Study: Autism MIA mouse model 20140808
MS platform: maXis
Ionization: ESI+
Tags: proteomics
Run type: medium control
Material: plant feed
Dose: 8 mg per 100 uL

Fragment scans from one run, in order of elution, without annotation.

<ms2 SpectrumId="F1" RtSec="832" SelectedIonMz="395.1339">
<mz>395.1302 393.1519 378.6703 367.3692 361.1249 349.4324 341.3964 336.0301 331.0646 296.0945 276.7680 271.8761 239.0941 232.0681 216.9858 200.0893 184.0852 130.0517</mz>
<intensity>100 33 32 24 25 26 24 24 26 24 24 24 24 30 26 26 23 26</intensity>
</ms2>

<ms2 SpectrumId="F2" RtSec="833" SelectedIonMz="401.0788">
<mz>384.0851 383.3682 378.6783 374.0865 373.0811 369.3889 369.0870 368.1056 352.8653 350.1097 285.0224 248.0837 243.0192 237.0290 223.0901 201.0217 190.1002 175.0824</mz>
<intensity>100 68 65 62 78 74 64 91 66 60 59 71 60 63 68 71 59 63</intensity>
</ms2>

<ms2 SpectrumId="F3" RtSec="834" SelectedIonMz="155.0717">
<mz>155.0701 152.9554 143.9980 142.9867 134.9357 133.9800 125.9810 124.9918 124.9717 124.0507 123.0464 118.9385 116.9883 116.9310 115.9768 112.0564 108.0256 88.9565</mz>
<intensity>36 91 31 35 38 52 31 38 49 36 100 38 48 31 42 38 31 35</intensity>
</ms2>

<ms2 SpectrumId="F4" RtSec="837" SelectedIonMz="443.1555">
<mz>441.1718 431.1020 398.0833 390.8661 385.0345 364.9263 348.8679 346.0984 330.0994 324.1172 294.0236 292.1508 284.0588 234.9484 215.0567 181.0433 179.0630 87.9277</mz>
<intensity>93 66 69 100 62 67 66 64 71 62 71 64 62 74 74 61 63 64</intensity>
</ms2>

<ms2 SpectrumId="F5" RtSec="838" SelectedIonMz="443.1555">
<mz>443.1530 441.1892 419.4302 407.8613 403.0794 394.0777 393.0873 388.1187 340.0972 337.1838 328.0826 233.9557 223.1527 218.0481 206.0957 206.0471 179.0551 112.9848</mz>
<intensity>100 26 18 18 18 21 18 21 20 17 20 18 17 18 18 18 17 18</intensity>
</ms2>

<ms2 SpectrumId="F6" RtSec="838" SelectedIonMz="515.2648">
<mz>515.2596 480.4904 473.0598 472.8132 455.4812 444.3145 429.8486 429.1438 423.9761 423.1943 400.7229 381.1284 367.0649 365.7819 350.9814 281.1067 272.9172 263.0262</mz>
<intensity>100 28 39 30 32 30 28 27 30 34 30 31 30 28 30 30 29 29</intensity>
</ms2>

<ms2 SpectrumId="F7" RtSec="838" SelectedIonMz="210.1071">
<mz>189.0734 184.9717 172.9654 163.9628 157.9463 154.0709 152.0335 149.0199 145.9547 142.9856 134.9812 134.9419 133.9801 131.9985 124.9734 106.9613 100.0701 97.9604</mz>
<intensity>29 52 30 28 30 30 29 29 34 85 30 27 100 30 55 30 27 28</intensity>
</ms2>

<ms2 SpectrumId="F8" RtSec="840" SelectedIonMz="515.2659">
<mz>515.2669 470.9723 456.4577 442.1284 434.7985 428.2787 413.7952 392.1293 387.1237 299.0892 275.1130 264.0625 253.0455 251.1062 225.0730 181.0379 173.0880 153.0873</mz>
<intensity>100 47 51 49 46 45 51 46 46 51 69 66 50 53 45 52 66 48</intensity>
</ms2>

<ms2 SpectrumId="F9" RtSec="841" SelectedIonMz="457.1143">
<mz>457.1098 455.2347 455.1154 438.2263 436.5213 418.2820 413.1319 413.0470 408.8095 405.1582 394.1445 392.7716 388.0714 367.1332 361.0761 318.8038 178.0929 147.0448</mz>
<intensity>71 55 100 57 42 42 39 41 41 46 39 43 40 43 39 42 42 61</intensity>
</ms2>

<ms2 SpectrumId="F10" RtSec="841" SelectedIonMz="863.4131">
<mz>863.4103 797.6135 766.6270 702.1725 645.9556 635.2433 583.7650 494.1403 493.3182 477.0303 419.0960 406.1597 397.0442 392.8780 355.1182 276.1829 275.1724 149.0513</mz>
<intensity>100 27 22 18 23 23 21 27 18 23 20 20 24 20 21 25 24 20</intensity>
</ms2>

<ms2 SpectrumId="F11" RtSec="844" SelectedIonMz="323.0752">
<mz>323.0725 299.8912 299.0892 291.8916 274.1340 259.0381 237.0505 225.8106 225.0402 185.0392 178.0291 164.0787 161.0609 148.9857 145.9497 141.0725 138.9708 98.9717</mz>
<intensity>100 50 47 50 47 45 52 45 47 93 53 45 55 46 51 48 46 57</intensity>
</ms2>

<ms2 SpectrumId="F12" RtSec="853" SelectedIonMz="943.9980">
<mz>943.9915 941.4027 866.7832 800.2159 772.4696 640.1249 620.1396 597.2491 500.9767 494.2891 493.2859 491.6584 479.4397 454.2576 445.3795 376.1087 166.0924 157.0674</mz>
<intensity>100 31 31 31 33 29 35 29 39 32 54 32 38 33 31 34 31 31</intensity>
</ms2>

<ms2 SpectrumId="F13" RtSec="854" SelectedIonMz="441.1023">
<mz>441.0995 432.1068 397.4802 384.1163 333.0945 331.0033 261.0337 246.0512 236.8974 224.0090 216.7458 211.0995 207.0732 206.9558 204.1272 179.0683 159.0454 147.0417</mz>
<intensity>100 18 16 18 21 16 16 24 20 18 21 17 16 21 18 17 17 17</intensity>
</ms2>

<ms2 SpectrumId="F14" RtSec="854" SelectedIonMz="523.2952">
<mz>523.2921 510.0951 507.5091 503.7095 498.5068 494.9053 480.4769 470.1525 456.7509 435.6739 434.1061 394.0655 336.8877 295.1090 250.0959 229.2066 163.0739 131.0426</mz>
<intensity>100 31 39 32 43 35 37 31 30 48 31 37 33 37 30 50 33 31</intensity>
</ms2>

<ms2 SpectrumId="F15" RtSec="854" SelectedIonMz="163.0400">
<mz>156.9728 154.1127 152.9544 147.0427 144.0410 143.9884 142.9842 138.9521 134.9441 133.9799 126.0368 125.9854 124.9762 117.0696 115.9647 109.9963 107.0480 106.9636</mz>
<intensity>30 46 34 25 33 34 40 30 26 100 33 25 28 28 44 24 24 59</intensity>
</ms2>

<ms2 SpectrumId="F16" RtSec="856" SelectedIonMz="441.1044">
<mz>441.0992 439.3765 439.2306 438.2303 436.6999 423.2165 407.0700 393.9865 349.9868 343.8521 313.0766 311.1260 287.1173 279.0992 271.0537 243.0843 195.0295 145.0309</mz>
<intensity>100 32 38 29 34 43 29 30 32 33 35 47 30 31 32 34 29 35</intensity>
</ms2>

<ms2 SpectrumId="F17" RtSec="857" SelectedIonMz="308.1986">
<mz>308.1998 306.1369 276.7318 275.1228 268.9146 253.0269 241.0079 234.9361 227.9316 226.0677 224.7657 220.0958 204.0504 191.0887 167.0473 163.0416 110.0630 78.8991</mz>
<intensity>100 41 31 30 39 27 27 31 30 30 27 58 32 29 30 48 28 27</intensity>
</ms2>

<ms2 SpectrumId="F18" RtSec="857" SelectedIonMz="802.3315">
<mz>802.3300 748.3219 742.3543 687.1694 664.2971 594.6176 589.1835 578.1702 533.1609 458.2270 455.0988 430.1328 429.1598 417.4972 349.0535 321.0272 306.0951 301.0979</mz>
<intensity>100 29 30 31 33 29 28 33 30 27 28 32 33 28 29 27 32 28</intensity>
</ms2>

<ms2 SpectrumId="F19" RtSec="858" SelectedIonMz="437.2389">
<mz>437.2361 414.8834 414.4344 397.1035 393.0237 391.3615 382.9632 355.0505 342.9565 332.8658 288.7001 257.0412 253.0739 228.0907 223.0930 206.0954 189.1252 159.0027</mz>
<intensity>100 16 12 12 11 12 11 12 11 11 15 14 13 11 11 11 11 11</intensity>
</ms2>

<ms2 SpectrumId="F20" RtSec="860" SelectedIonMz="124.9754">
<mz>124.9761 115.9640 97.9584</mz>
<intensity>100 88 98</intensity>
</ms2>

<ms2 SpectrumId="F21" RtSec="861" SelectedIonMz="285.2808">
<mz>285.2784 277.0761 277.0364 269.9145 243.0627 233.8978 223.0516 221.1190 219.0216 201.1854 200.1036 193.9367 164.0125 163.0790 147.0438 135.1106 111.0460 106.9636</mz>
<intensity>100 32 35 32 32 33 36 32 30 38 30 31 36 32 56 39 32 36</intensity>
</ms2>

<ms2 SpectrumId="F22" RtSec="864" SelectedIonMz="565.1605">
<mz>565.1541 547.1458 529.1315 514.1327 502.4427 495.1755 475.1294 444.1633 427.1046 411.0890 409.0941 403.0730 397.0983 379.0793 367.0762 363.0862 361.0632 143.1068</mz>
<intensity>95 100 47 33 36 32 44 32 44 36 32 38 33 39 32 34 40 31</intensity>
</ms2>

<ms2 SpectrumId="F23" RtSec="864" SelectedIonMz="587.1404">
<mz>587.1376 569.1480 569.1053 558.1271 545.5913 530.1161 490.0944 487.1335 484.9475 461.0777 412.1219 371.0569 363.0669 347.8100 328.9549 313.0486 290.0435 201.0952</mz>
<intensity>100 43 54 47 44 41 48 52 42 41 41 41 53 46 42 43 40 47</intensity>
</ms2>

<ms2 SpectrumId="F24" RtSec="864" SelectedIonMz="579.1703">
<mz>579.1639 568.8348 557.5587 555.7567 541.2469 538.1418 490.6581 422.2004 419.0391 400.6590 382.1038 359.1061 327.0889 311.0776 299.0570 295.0681 282.0511 190.0537</mz>
<intensity>75 57 53 56 54 54 52 53 57 81 63 59 51 51 100 52 58 54</intensity>
</ms2>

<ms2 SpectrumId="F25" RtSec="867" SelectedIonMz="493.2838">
<mz>493.2773 488.6508 478.8302 427.3405 411.2903 377.1467 375.0872 337.1286 308.1271 291.0434 283.0237 277.8545 251.0741 243.0863 239.1004 213.1213 172.0838 146.0266</mz>
<intensity>100 26 27 24 31 40 22 26 23 22 27 24 23 38 24 22 31 22</intensity>
</ms2>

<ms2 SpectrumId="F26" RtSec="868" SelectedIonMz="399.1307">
<mz>399.1264 397.1473 380.0845 362.1140 269.1415 266.0392 259.1085 235.1007 220.0259 218.0243 207.0645 204.0674 188.0108 187.0439 160.0930 149.0658 147.0501 146.9823</mz>
<intensity>100 71 16 15 24 29 17 17 15 15 21 15 18 15 18 23 15 20</intensity>
</ms2>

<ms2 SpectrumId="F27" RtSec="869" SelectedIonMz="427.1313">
<mz>427.1331 384.1163 348.8827 336.8878 315.9196 314.0587 302.0720 290.0705 287.0905 265.0666 259.0909 229.9932 193.0845 188.0546 186.0036 144.0863 112.9129 97.1157</mz>
<intensity>100 58 56 59 50 53 64 49 58 69 59 49 69 51 57 51 56 49</intensity>
</ms2>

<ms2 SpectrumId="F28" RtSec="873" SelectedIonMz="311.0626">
<mz>311.0612 302.0545 299.9013 294.9206 294.3133 294.0630 290.0369 283.9205 283.1041 278.1164 276.9066 251.8981 222.0366 205.0488 168.0464 123.0116 121.0613 114.0654</mz>
<intensity>41 54 35 100 32 32 34 35 32 32 39 32 38 35 32 40 32 33</intensity>
</ms2>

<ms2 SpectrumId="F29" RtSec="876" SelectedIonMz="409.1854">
<mz>409.1808 359.2421 314.0238 290.0804 274.8521 273.0287 265.0845 249.1027 232.1153 230.0322 220.0169 207.0300 203.0485 193.0539 174.9981 147.0449 147.0280 105.0712</mz>
<intensity>100 14 12 11 10 10 10 12 11 10 10 11 16 10 12 16 13 11</intensity>
</ms2>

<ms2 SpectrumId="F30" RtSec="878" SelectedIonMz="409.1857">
<mz>409.1819 407.1903 387.0962 378.9685 375.4456 333.0763 328.8825 322.9794 319.0985 315.0999 303.1064 279.0593 265.8657 261.0266 249.0056 247.0541 203.0855 200.1288</mz>
<intensity>100 13 13 11 14 11 12 12 12 12 12 12 12 12 13 12 12 12</intensity>
</ms2>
